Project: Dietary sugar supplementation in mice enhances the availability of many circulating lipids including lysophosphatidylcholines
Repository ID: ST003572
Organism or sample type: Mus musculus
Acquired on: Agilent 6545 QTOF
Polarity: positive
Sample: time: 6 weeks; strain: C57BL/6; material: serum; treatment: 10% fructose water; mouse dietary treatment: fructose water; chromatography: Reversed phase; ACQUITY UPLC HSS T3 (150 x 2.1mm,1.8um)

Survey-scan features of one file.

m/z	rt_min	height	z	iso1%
529.4	0.69	4.3e2	-	-
487.4	0.70	4.0e2	-	-
390.9	0.74	3.5e2	-	-
1496.6	0.75	3.9e2	-	-
390.9	0.79	4.2e2	-	-
515.4	0.85	5.7e2	-	-
760.5	0.91	3.7e2	-	-
242.9	1.06	3.7e2	-	-
804.5	1.15	4.1e2	-	-
412.9	1.18	3.5e2	-	-
293.1	1.26	8.7e2	-	-
322.1	1.27	1.6e3	-	-
243.2	1.27	9.6e2	-	-
362.8	1.27	8.5e2	-	-
441.3	1.27	4.9e2	-	-
1347.2	1.27	4.6e2	-	-
385.3	1.27	2.0e3	-	-
768.5	1.27	1.4e3	1	46
1100.3	1.27	7.9e2	1	63
1171.3	1.28	2.1e3	1	40
1153.4	1.28	7.2e2	1	59
995.3	1.29	2.3e3	1	50
325.1	1.29	1.2e3	-	-
487.2	1.29	5.1e2	-	-
202.2	1.30	1.4e3	-	-
248.1	1.30	1.3e3	-	-
233.1	1.30	9.8e2	-	-
565.3	1.30	5.1e2	-	-
342.1	1.30	4.5e2	-	-
202.2	1.31	2.7e3	-	-
356.1	1.31	6.9e2	-	-
302.2	1.31	6.4e2	-	-
179.1	1.31	6.2e2	-	-
199.0	1.31	5.6e2	-	-
201.1	1.31	5.1e2	-	-
585.4	1.31	4.4e2	-	-
163.1	1.31	4.3e2	-	-
197.1	1.31	3.9e2	-	-
212.1	1.31	3.5e2	-	-
154.1	1.32	2.4e3	-	-
170.0	1.32	6.7e2	-	-
267.1	1.32	6.4e2	-	-
209.1	1.32	5.4e2	-	-
290.2	1.32	5.2e2	-	-
276.1	1.32	4.9e2	-	-
235.1	1.32	3.7e2	-	-
282.2	1.32	3.7e2	-	-
173.1	1.32	3.4e2	-	-
151.1	1.32	1.8e3	-	-
150.1	1.32	1.5e3	-	-
229.1	1.32	1.2e3	-	-
176.1	1.32	1.1e3	-	-
165.1	1.32	1.1e3	-	-
210.1	1.32	9.5e2	-	-
241.1	1.32	8.4e2	-	-
158.1	1.32	6.9e2	-	-
200.1	1.32	6.4e2	-	-
174.1	1.32	5.9e2	-	-
187.1	1.32	5.9e2	-	-
211.1	1.32	5.2e2	-	-
262.2	1.32	4.7e2	-	-
150.1	1.32	4.2e2	-	-
240.1	1.32	4.1e2	-	-
185.1	1.33	1.7e3	-	-
229.1	1.33	1.4e3	-	-
171.1	1.33	1.4e3	-	-
198.1	1.33	1.3e3	-	-
168.1	1.33	9.1e2	-	-
198.1	1.33	8.8e2	-	-
188.1	1.33	7.6e2	-	-
212.1	1.33	7.2e2	-	-
213.1	1.33	7.0e2	-	-
175.1	1.33	6.1e2	-	-
175.1	1.33	5.8e2	-	-
153.1	1.33	5.7e2	-	-
187.1	1.33	5.4e2	-	-
1053.3	1.33	5.1e2	-	-
518.3	1.33	4.5e2	-	-
254.2	1.33	4.3e2	-	-
264.1	1.33	4.3e2	-	-
360.2	1.33	3.9e2	-	-
200.1	1.33	3.8e2	-	-
154.1	1.34	2.6e3	-	-
167.1	1.34	2.1e3	-	-
152.1	1.34	2.0e3	-	-
151.1	1.34	1.8e3	-	-
194.1	1.34	1.7e3	-	-
232.2	1.34	1.4e3	1	26
404.2	1.34	1.2e3	1	36
437.2	1.34	1.2e3	-	-
182.1	1.34	1.1e3	-	-
599.4	1.34	1.1e3	-	-
169.1	1.34	1.0e3	-	-
156.1	1.34	9.6e2	-	-
174.1	1.34	9.5e2	-	-
208.1	1.34	8.5e2	-	-
181.1	1.34	7.5e2	-	-
157.1	1.34	7.3e2	-	-
156.1	1.34	7.1e2	-	-
201.1	1.34	6.9e2	-	-
